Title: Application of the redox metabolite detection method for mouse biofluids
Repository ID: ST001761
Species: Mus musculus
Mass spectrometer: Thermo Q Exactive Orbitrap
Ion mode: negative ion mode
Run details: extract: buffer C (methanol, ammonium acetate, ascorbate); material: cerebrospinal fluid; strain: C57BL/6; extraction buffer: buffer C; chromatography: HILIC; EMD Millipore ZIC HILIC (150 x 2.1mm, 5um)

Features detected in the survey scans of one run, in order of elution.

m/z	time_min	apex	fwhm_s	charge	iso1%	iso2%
416.947	15.27	3.2e4	3	-	-	-
426.937	15.27	2.1e4	6	-	-	-
158.976	15.27	2.0e4	12	-	-	-
332.063	15.27	1.8e4	9	-	-	-
185.118	15.29	3.8e4	21	-	-	-
312.914	15.29	3.4e4	11	-	-	-
123.056	15.29	2.8e4	21	-	-	-
94.993	15.32	1.6e5	14	-	-	-
113.061	15.32	3.3e4	83	-	-	-
103.040	15.32	3.2e4	33	-	-	-
161.046	15.32	2.7e4	32	-	-	-
112.999	15.32	2.3e4	11	-	-	-
135.945	15.32	2.2e4	20	-	-	-
296.883	15.32	2.1e4	26	-	-	-
144.976	15.32	1.9e4	9	-	-	-
96.977	15.34	5.9e4	5	-	-	-
93.019	15.34	3.3e4	15	-	-	-
228.205	15.34	2.9e4	5	-	-	-
178.096	15.34	2.5e4	42	-	-	-
148.033	15.34	2.1e4	8	-	-	-
138.942	15.34	2.0e4	26	-	-	-
105.936	15.37	3.5e4	11	-	-	-
134.047	15.37	3.3e4	14	-	-	-
96.960	15.37	2.5e4	17	-	-	-
209.030	15.37	2.4e4	14	-	-	-
182.956	15.37	2.0e4	8	-	-	-
163.025	15.39	2.9e4	12	-	-	-
276.932	15.39	2.7e4	3	-	-	-
312.902	15.39	2.4e4	14	-	-	-
166.957	15.39	2.3e4	57	-	-	-
235.954	15.39	2.1e4	9	-	-	-
96.977	15.42	7.1e4	6	-	-	-
410.837	15.42	2.0e4	6	-	-	-
194.082	15.47	2.9e4	51	-	-	-
221.182	15.47	1.8e4	11	-	-	-
134.047	15.49	2.4e4	12	-	-	-
306.897	15.49	2.1e4	27	-	-	-
360.888	15.49	1.9e4	8	-	-	-
292.891	15.49	1.8e4	19	-	-	-
125.024	15.52	2.0e4	14	-	-	-
286.922	15.52	1.9e4	18	-	-	-
183.103	15.55	2.5e4	89	-	-	-
108.045	15.57	1.8e4	23	-	-	-
122.968	15.60	1.2e5	66	-	-	-
96.977	15.60	6.8e4	12	-	-	-
159.103	15.60	2.1e4	41	-	-	-
267.233	15.60	2.0e4	7	-	-	-
220.147	15.62	3.1e4	8	-	-	-
211.134	15.62	2.4e4	17	-	-	-
254.015	15.62	2.3e4	5	-	-	-
142.999	15.62	1.9e4	12	-	-	-
169.087	15.65	3.2e4	32	-	-	-
135.945	15.65	2.1e4	18	-	-	-
234.933	15.65	1.9e4	10	-	-	-
199.134	15.65	1.9e4	23	-	-	-
166.023	15.65	1.9e4	17	-	-	-
414.846	15.67	2.5e4	9	-	-	-
199.098	15.67	2.4e4	98	-	-	-
212.002	15.67	2.1e4	14	-	-	-
133.066	15.67	2.0e4	45	-	-	-
310.878	15.70	3.8e4	6	-	-	-
149.010	15.70	2.7e4	88	-	-	-
238.889	15.70	2.6e4	18	-	-	-
227.071	15.70	2.1e4	30	-	-	-
168.961	15.70	1.9e4	12	-	-	-
223.134	15.70	1.9e4	10	-	-	-
332.063	15.72	2.4e4	5	-	-	-
178.096	15.72	2.4e4	32	-	-	-
142.999	15.72	2.4e4	8	-	-	-
346.878	15.72	2.3e4	9	-	-	-
313.004	15.72	2.2e4	6	-	-	-
127.040	15.72	2.2e4	30	-	-	-
139.015	15.72	1.8e4	17	-	-	-
351.057	15.74	2.0e4	5	-	-	-
194.906	15.75	2.5e4	41	-	-	-
170.010	15.77	2.1e4	48	-	-	-
134.047	15.80	3.3e4	14	-	-	-
158.976	15.80	2.2e4	44	-	-	-
174.017	15.82	2.0e4	21	-	-	-
332.063	15.85	1.5e5	4	-	-	-
364.991	15.85	6.7e4	3	-	-	-
295.885	15.85	5.6e4	3	-	-	-
257.981	15.85	5.3e4	3	-	-	-
71.014	15.85	4.7e4	88	-	-	-
416.947	15.85	3.9e4	4	-	-	-
297.883	15.85	3.0e4	5	-	-	-
294.179	15.85	3.0e4	23	-	-	-
152.989	15.85	2.7e4	15	-	-	-
426.938	15.85	2.7e4	3	-	-	-
275.013	15.85	2.1e4	6	-	-	-
88.988	15.85	2.1e4	15	-	-	-
209.030	15.85	1.9e4	8	-	-	-
197.958	15.85	1.8e4	29	-	-	-
141.056	15.85	1.8e4	36	-	-	-
288.887	15.87	2.0e4	11	-	-	-
149.061	15.87	1.8e4	21	-	-	-
166.957	15.90	2.3e4	33	-	-	-
134.047	15.92	3.7e4	29	-	-	-
157.051	15.92	2.2e4	8	-	-	-
213.143	15.92	2.1e4	33	-	-	-
